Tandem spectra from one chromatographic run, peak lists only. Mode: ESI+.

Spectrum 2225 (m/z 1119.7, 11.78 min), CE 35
m=666.1;h=100 m=854.4;h=46

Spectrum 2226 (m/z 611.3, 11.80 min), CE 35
m=195.1;h=13 m=196.2;h=6 m=236.2;h=6 m=237.3;h=4 m=365.4;h=7 m=366.3;h=11 m=368.2;h=7 m=369.2;h=10 m=397.2;h=43 m=398.2;h=99 m=399.2;h=15 m=436.2;h=6 m=437.2;h=12 m=448.2;h=41 m=449.2;h=100 m=450.2;h=17 m=577.7;h=5 m=578.4;h=29 m=579.4;h=6 m=593.2;h=4

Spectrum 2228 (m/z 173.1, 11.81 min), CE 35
m=127.2;h=4 m=132.0;h=11 m=145.1;h=8 m=155.2;h=21 m=156.2;h=100

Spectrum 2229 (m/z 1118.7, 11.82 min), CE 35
m=500.0;h=27 m=504.0;h=35 m=721.4;h=100 m=1068.6;h=52

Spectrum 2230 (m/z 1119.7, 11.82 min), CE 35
m=487.5;h=17 m=796.5;h=73 m=888.6;h=100

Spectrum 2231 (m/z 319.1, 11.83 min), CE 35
m=132.2;h=100

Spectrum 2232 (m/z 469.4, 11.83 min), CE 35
m=138.1;h=18 m=156.3;h=17 m=171.1;h=7 m=184.1;h=5 m=247.2;h=18 m=253.2;h=26 m=284.3;h=12 m=288.8;h=24 m=291.2;h=11 m=310.3;h=5 m=314.2;h=7 m=331.2;h=5 m=333.0;h=21 m=338.1;h=33 m=340.1;h=7 m=351.2;h=40 m=359.3;h=5 m=363.9;h=8 m=371.2;h=26 m=378.3;h=11 m=405.3;h=13 m=421.3;h=16 m=422.7;h=13 m=425.2;h=15 m=434.1;h=9 m=441.0;h=6 m=451.0;h=100 m=451.6;h=18 m=460.5;h=21

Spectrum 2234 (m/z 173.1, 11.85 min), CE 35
m=132.0;h=20 m=145.2;h=5 m=155.2;h=24 m=156.1;h=100

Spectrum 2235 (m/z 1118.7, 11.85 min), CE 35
m=666.5;h=100

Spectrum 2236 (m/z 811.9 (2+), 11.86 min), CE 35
m=666.4;h=9 m=667.1;h=5 m=680.3;h=52 m=681.1;h=17 m=722.9;h=13 m=723.7;h=5 m=728.2;h=7 m=736.8;h=100 m=737.5;h=45 m=788.4;h=18 m=789.1;h=13 m=793.7;h=11 m=802.5;h=6 m=995.5;h=5 m=1066.5;h=8 m=1164.6;h=9 m=1165.6;h=20 m=1166.6;h=6 m=1222.6;h=8

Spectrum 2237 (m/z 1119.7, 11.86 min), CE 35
m=525.1;h=100 m=846.7;h=27 m=974.9;h=80 m=985.5;h=51 m=991.8;h=67

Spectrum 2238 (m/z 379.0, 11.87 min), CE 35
m=309.9;h=32 m=310.9;h=100

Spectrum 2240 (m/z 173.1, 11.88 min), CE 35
m=132.1;h=12 m=145.2;h=6 m=155.1;h=15 m=156.2;h=100

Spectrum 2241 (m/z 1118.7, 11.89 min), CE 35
m=531.3;h=48 m=668.3;h=39 m=1022.4;h=42 m=1100.8;h=100

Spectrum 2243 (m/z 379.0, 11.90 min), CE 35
m=310.0;h=33 m=311.0;h=100

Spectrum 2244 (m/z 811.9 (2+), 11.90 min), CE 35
m=666.3;h=12 m=667.0;h=7 m=680.3;h=43 m=681.0;h=20 m=722.8;h=11 m=723.6;h=7 m=736.8;h=100 m=737.5;h=48 m=788.5;h=24 m=793.7;h=9 m=794.6;h=6 m=802.2;h=7 m=995.5;h=5 m=1065.6;h=5 m=1066.6;h=5 m=1164.6;h=8 m=1165.6;h=17 m=1166.6;h=9 m=1222.6;h=9

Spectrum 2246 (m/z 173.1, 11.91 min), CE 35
m=132.0;h=18 m=145.1;h=6 m=155.2;h=19 m=156.1;h=100

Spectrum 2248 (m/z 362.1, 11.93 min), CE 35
m=136.1;h=100

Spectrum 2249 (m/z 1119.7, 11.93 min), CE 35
m=649.1;h=12 m=1100.9;h=100 m=1101.7;h=20

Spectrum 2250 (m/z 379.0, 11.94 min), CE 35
m=310.0;h=31 m=310.9;h=100

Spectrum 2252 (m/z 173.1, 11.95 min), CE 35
m=109.2;h=4 m=131.1;h=5 m=132.2;h=11 m=145.1;h=8 m=155.2;h=15 m=156.2;h=100

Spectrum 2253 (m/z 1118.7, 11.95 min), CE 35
m=647.0;h=14 m=1063.7;h=55 m=1086.5;h=100

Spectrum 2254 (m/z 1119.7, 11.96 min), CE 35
m=658.1;h=100

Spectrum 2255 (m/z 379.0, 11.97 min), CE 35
m=310.0;h=32 m=311.0;h=100

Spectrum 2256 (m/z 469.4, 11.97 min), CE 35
m=183.0;h=5 m=234.9;h=4 m=307.0;h=7 m=311.3;h=6 m=325.2;h=4 m=337.0;h=4 m=337.7;h=18 m=338.5;h=5 m=351.0;h=100 m=352.0;h=6 m=370.9;h=7 m=375.8;h=5 m=388.9;h=5 m=394.3;h=7 m=412.4;h=11 m=415.4;h=5 m=425.0;h=6 m=442.7;h=5 m=448.6;h=6 m=450.7;h=8 m=451.3;h=29 m=452.3;h=5

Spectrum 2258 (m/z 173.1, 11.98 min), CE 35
m=109.1;h=4 m=132.1;h=11 m=145.1;h=7 m=155.4;h=28 m=156.1;h=100

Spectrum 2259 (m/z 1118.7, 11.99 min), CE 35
m=1028.5;h=100

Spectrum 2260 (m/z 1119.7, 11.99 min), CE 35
m=795.6;h=48 m=1057.7;h=100

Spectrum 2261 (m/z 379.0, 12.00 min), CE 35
m=310.0;h=33 m=310.9;h=100

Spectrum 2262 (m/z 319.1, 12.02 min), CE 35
m=132.2;h=100 m=187.9;h=4

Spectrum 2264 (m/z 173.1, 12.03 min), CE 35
m=131.2;h=4 m=132.0;h=12 m=145.1;h=7 m=155.2;h=27 m=156.2;h=100

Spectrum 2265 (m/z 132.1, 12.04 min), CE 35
m=86.1;h=100

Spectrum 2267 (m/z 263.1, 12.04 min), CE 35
m=86.1;h=8 m=132.1;h=100

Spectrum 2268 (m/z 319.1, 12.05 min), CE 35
m=132.2;h=100 m=203.2;h=5

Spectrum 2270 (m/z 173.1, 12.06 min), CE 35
m=117.3;h=4 m=127.1;h=5 m=131.2;h=6 m=132.1;h=14 m=145.2;h=5 m=155.2;h=18 m=156.1;h=100

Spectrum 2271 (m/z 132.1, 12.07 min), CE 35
m=86.1;h=100

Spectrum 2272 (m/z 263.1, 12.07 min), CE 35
m=86.2;h=9 m=132.1;h=100

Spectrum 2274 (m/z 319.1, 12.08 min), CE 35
m=132.2;h=100 m=188.1;h=5

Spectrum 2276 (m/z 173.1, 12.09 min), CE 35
m=117.0;h=5 m=130.3;h=5 m=132.1;h=9 m=145.2;h=7 m=155.2;h=18 m=156.1;h=100

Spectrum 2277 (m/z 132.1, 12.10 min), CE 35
m=86.1;h=100

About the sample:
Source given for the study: Brassica oleracea var. capitata
Mass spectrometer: LTQ-FT (Thermo Fisher Scientific)
Sample: cultivar: YR Seisyun; treatment: 6t compost; tissue: leaf; organism: Brassica oleracea var. capitata
Study: Effect of compost for cabbage metabolites
